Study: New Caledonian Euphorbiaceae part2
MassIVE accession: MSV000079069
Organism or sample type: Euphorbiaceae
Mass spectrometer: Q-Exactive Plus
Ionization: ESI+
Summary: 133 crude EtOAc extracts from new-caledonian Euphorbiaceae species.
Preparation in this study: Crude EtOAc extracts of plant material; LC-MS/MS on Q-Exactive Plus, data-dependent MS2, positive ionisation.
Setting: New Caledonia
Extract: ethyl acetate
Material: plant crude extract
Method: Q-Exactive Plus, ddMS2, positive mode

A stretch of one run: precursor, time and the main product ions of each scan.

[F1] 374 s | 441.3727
over 33% at m/z 69.070; 81.070; 95.086; 99.081; 107.086; 109.101; 121.101; 135.117; 149.133; 161.132.

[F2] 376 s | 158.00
over 33% at m/z 74.938; 106.992; 115.964; 117.960; 125.003.
8 to 33% at m/z 76.934; 78.998; 92.949; 97.008; 133.975.

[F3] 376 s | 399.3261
over 33% at m/z 81.070; 95.086; 107.086; 109.101; 121.101; 135.117; 149.132; 191.179.
8 to 33% at m/z 133.101; 147.117.

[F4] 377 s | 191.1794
over 33% at m/z 95.086; 107.086; 109.101; 121.101; 135.117; 191.179.
8 to 33% at m/z 69.070; 83.086; 93.070; 149.132.

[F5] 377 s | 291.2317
over 33% at m/z 79.055; 81.070; 93.070; 95.086; 107.086; 121.101; 135.117; 149.132.
8 to 33% at m/z 67.055; 133.101.

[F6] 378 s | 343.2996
over 33% at m/z 81.070; 95.086; 107.086; 109.101; 121.101; 123.117; 135.117; 137.132; 149.133; 240.232.

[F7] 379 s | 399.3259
over 33% at m/z 81.070; 95.086; 107.086; 109.101; 121.101; 135.117; 147.117; 149.132; 191.179.
8 to 33% at m/z 161.132.

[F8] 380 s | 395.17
over 33% at m/z 98.097; 311.117.
8 to 33% at m/z 182.154.
up to 8% at m/z 57.071; 69.070; 81.070; 95.086; 96.081; 312.118; 395.174.

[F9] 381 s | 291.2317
over 33% at m/z 67.055; 79.055; 81.070; 93.070; 95.086; 107.086; 121.101; 135.117; 149.132.
8 to 33% at m/z 69.070.

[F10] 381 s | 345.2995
over 33% at m/z 57.071; 71.086; 81.070; 85.102; 95.086; 109.102.
8 to 33% at m/z 67.055; 69.070; 83.086; 97.101.

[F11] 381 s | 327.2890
over 33% at m/z 57.071; 71.086; 85.102; 95.086.
8 to 33% at m/z 57.034; 67.055; 69.070; 81.070; 83.086; 109.101.

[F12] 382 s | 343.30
over 33% at m/z 81.070; 95.086; 107.086; 109.101; 121.101; 149.133; 163.148.
8 to 33% at m/z 93.070; 135.117; 203.179.

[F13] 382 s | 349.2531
over 33% at m/z 93.070; 95.086; 105.070; 107.086; 119.086; 121.101; 131.085; 133.101; 145.101; 157.101.

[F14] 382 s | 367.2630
over 33% at m/z 81.070; 93.070; 95.086; 107.086; 109.101; 119.086; 121.101; 131.086; 133.101; 145.101.

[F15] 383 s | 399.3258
over 33% at m/z 81.070; 95.086; 107.086; 109.101; 121.101; 133.101; 135.117; 147.117; 149.132; 191.179.

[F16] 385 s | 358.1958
over 33% at m/z 343.172; 358.196.
8 to 33% at m/z 179.052; 195.084; 344.175.
up to 8% at m/z 95.086; 107.086; 139.021; 153.037; 194.075.

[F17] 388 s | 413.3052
over 33% at m/z 81.070; 95.086; 107.086; 109.101; 119.086; 121.101; 133.101; 135.117; 147.117; 161.132.

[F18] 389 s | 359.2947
over 33% at m/z 95.086; 107.086; 109.101; 121.101; 127.112; 133.101.
8 to 33% at m/z 81.070; 135.117; 189.163; 229.195.

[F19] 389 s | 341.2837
over 33% at m/z 95.086; 107.086; 109.101; 119.086; 121.101; 133.101; 135.117; 147.117; 189.163; 203.179.

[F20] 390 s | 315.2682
over 33% at m/z 81.070; 95.086; 107.086; 109.101; 121.101; 147.117; 159.117; 161.132; 173.132; 297.257.

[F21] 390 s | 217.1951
over 33% at m/z 95.086; 107.086; 109.101; 121.101; 147.117; 161.132; 217.195.
8 to 33% at m/z 81.070; 123.117; 133.101.

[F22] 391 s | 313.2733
over 33% at m/z 57.071; 71.086; 85.102; 95.086.
8 to 33% at m/z 57.034; 67.055; 69.070; 81.070; 83.086; 109.101.

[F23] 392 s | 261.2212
over 33% at m/z 79.055; 81.070; 93.070; 95.086; 107.086; 121.101; 135.117; 149.132; 243.210; 261.221.

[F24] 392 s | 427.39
over 33% at m/z 324.326.
8 to 33% at m/z 95.086; 109.101; 325.329.
up to 8% at m/z 69.070; 81.070; 107.086; 121.101; 123.117; 135.117.

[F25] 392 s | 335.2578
over 33% at m/z 67.055; 81.070; 93.070; 95.086; 107.086; 109.101; 121.101; 135.117.
8 to 33% at m/z 79.055; 149.132.

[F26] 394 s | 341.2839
over 33% at m/z 57.071; 71.086; 81.070; 85.102; 95.086; 107.086; 109.101; 121.101.
8 to 33% at m/z 57.034; 69.070.

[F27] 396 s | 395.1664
over 33% at m/z 98.097; 311.117.
8 to 33% at m/z 182.154; 395.165.
up to 8% at m/z 81.070; 95.086; 119.086; 133.101; 145.102; 312.120.

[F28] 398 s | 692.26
over 33% at m/z 105.034.
8 to 33% at m/z 106.037; 236.119; 237.127.
up to 8% at m/z 95.050; 219.116; 221.096; 222.103; 238.131; 251.143.

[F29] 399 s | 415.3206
over 33% at m/z 95.086; 109.101; 121.101; 133.101; 135.117; 149.132; 159.117; 173.132; 177.127; 191.143.

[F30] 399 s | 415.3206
over 33% at m/z 95.086; 109.101; 121.101; 133.101; 135.117; 147.117; 149.132; 173.132; 177.127; 191.143.

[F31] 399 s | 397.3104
over 33% at m/z 95.086; 107.086; 119.086; 121.101; 145.101; 147.117; 159.117; 173.132; 189.164; 191.143.

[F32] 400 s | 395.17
over 33% at m/z 98.097; 311.117.
8 to 33% at m/z 182.154.
up to 8% at m/z 57.071; 81.070; 95.086; 99.100; 159.117; 161.132; 395.173.

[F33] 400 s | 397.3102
over 33% at m/z 95.086; 107.086; 119.086; 121.101; 133.101; 145.101; 147.117; 159.117; 173.132; 191.143.

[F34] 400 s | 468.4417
over 33% at m/z 62.061; 102.092; 311.294; 368.352.
8 to 33% at m/z 57.071; 81.070; 85.065; 89.060; 312.298; 369.356.

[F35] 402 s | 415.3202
over 33% at m/z 63.949; 81.070; 95.086; 107.086; 109.101; 121.101; 135.117; 159.117; 173.132; 191.143.

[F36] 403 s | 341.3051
over 33% at m/z 57.071; 71.086; 85.102; 95.086.
8 to 33% at m/z 57.034; 67.055; 69.070; 81.070; 83.086; 109.101.

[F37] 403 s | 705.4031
over 33% at m/z 543.350; 705.402.
8 to 33% at m/z 544.353.
up to 8% at m/z 185.043; 259.079; 347.095.

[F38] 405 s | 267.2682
over 33% at m/z 57.071; 71.086; 81.070; 95.086.
8 to 33% at m/z 55.055; 67.055; 69.071; 83.086; 85.102; 109.101.

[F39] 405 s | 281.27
over 33% at m/z 55.055; 67.055; 69.070; 81.070; 83.086; 93.070; 95.086; 97.101; 109.101.
8 to 33% at m/z 57.071.

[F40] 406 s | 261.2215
over 33% at m/z 67.055; 79.055; 81.070; 93.070; 95.086; 107.086; 121.101; 135.117; 149.133; 261.221.

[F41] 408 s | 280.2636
over 33% at m/z 67.055; 69.070; 81.070; 83.086; 95.086; 97.102; 109.102.
8 to 33% at m/z 55.055; 123.117; 245.227.

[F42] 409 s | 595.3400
over 33% at m/z 511.271; 529.282; 531.298.
8 to 33% at m/z 480.216; 495.240; 496.248; 512.274; 513.252; 530.286; 532.302.

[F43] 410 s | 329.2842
over 33% at m/z 81.070; 95.086; 107.086; 109.101; 119.086; 121.101; 133.101; 135.117; 147.117; 161.132.

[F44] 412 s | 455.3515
over 33% at m/z 189.164; 207.174; 229.158; 233.153; 247.169.
8 to 33% at m/z 95.086; 119.086; 133.101; 215.143; 437.341.

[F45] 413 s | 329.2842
over 33% at m/z 57.071; 75.027; 81.070; 93.070; 95.086; 107.086; 109.101; 121.101; 133.101; 135.117.

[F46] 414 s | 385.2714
over 33% at m/z 80.024; 81.070; 95.086; 107.086; 109.102; 121.102; 135.117; 285.183.
8 to 33% at m/z 93.070; 133.102.

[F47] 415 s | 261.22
over 33% at m/z 81.070; 93.070; 95.086; 107.086; 121.101; 123.117; 135.117; 147.117; 243.211; 261.221.

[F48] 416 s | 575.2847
over 33% at m/z 455.334; 575.281.
8 to 33% at m/z 64.027; 495.327.
up to 8% at m/z 64.024; 142.938; 239.085; 455.269; 456.336; 471.332.

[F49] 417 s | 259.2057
over 33% at m/z 119.086; 123.117; 175.148; 201.164; 259.206.
8 to 33% at m/z 69.071; 133.101; 145.101; 159.117; 161.132.

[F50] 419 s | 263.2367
over 33% at m/z 67.055; 81.070; 95.086; 109.101.
8 to 33% at m/z 69.070; 83.086; 93.070; 121.101; 123.117; 245.226.

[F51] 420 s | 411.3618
over 33% at m/z 81.070; 95.086; 107.086; 109.101; 121.101; 135.117; 149.132; 163.148; 189.164.
8 to 33% at m/z 161.132.

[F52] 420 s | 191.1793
over 33% at m/z 95.086; 107.086; 109.101; 121.101; 135.117; 191.179.
8 to 33% at m/z 69.070; 83.086; 93.070; 149.132.

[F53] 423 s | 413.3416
over 33% at m/z 81.070; 95.086; 109.101; 137.133.
8 to 33% at m/z 69.071; 93.070; 107.086; 121.101; 123.117; 135.117.

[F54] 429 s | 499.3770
over 33% at m/z 81.070; 95.086; 107.086; 109.101; 121.102; 133.101; 135.117; 147.117; 191.180; 499.377.

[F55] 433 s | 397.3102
over 33% at m/z 81.070; 95.086; 107.086; 109.101; 119.086; 121.101; 135.117; 147.117; 161.132; 191.179.

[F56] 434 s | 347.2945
over 33% at m/z 69.070; 81.070; 93.070; 95.086; 107.086; 109.101; 119.086; 121.101; 135.117; 175.148.

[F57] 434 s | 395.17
over 33% at m/z 98.097; 311.117.
8 to 33% at m/z 182.154.
up to 8% at m/z 57.071; 69.070; 81.070; 89.060; 95.086; 121.101; 312.121.

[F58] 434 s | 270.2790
over 33% at m/z 57.071; 71.086; 158.154; 270.279.
up to 8% at m/z 69.071; 72.089; 95.086; 102.091; 109.101; 159.157.

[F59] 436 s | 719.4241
over 33% at m/z 719.424.
8 to 33% at m/z 441.236.
up to 8% at m/z 63.916; 94.027; 163.048; 301.178; 344.219; 370.199; 442.239; 663.359.

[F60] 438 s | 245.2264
over 33% at m/z 95.086; 109.101; 163.148; 175.148; 189.164; 245.226.
8 to 33% at m/z 123.117; 135.117; 149.133; 161.132.
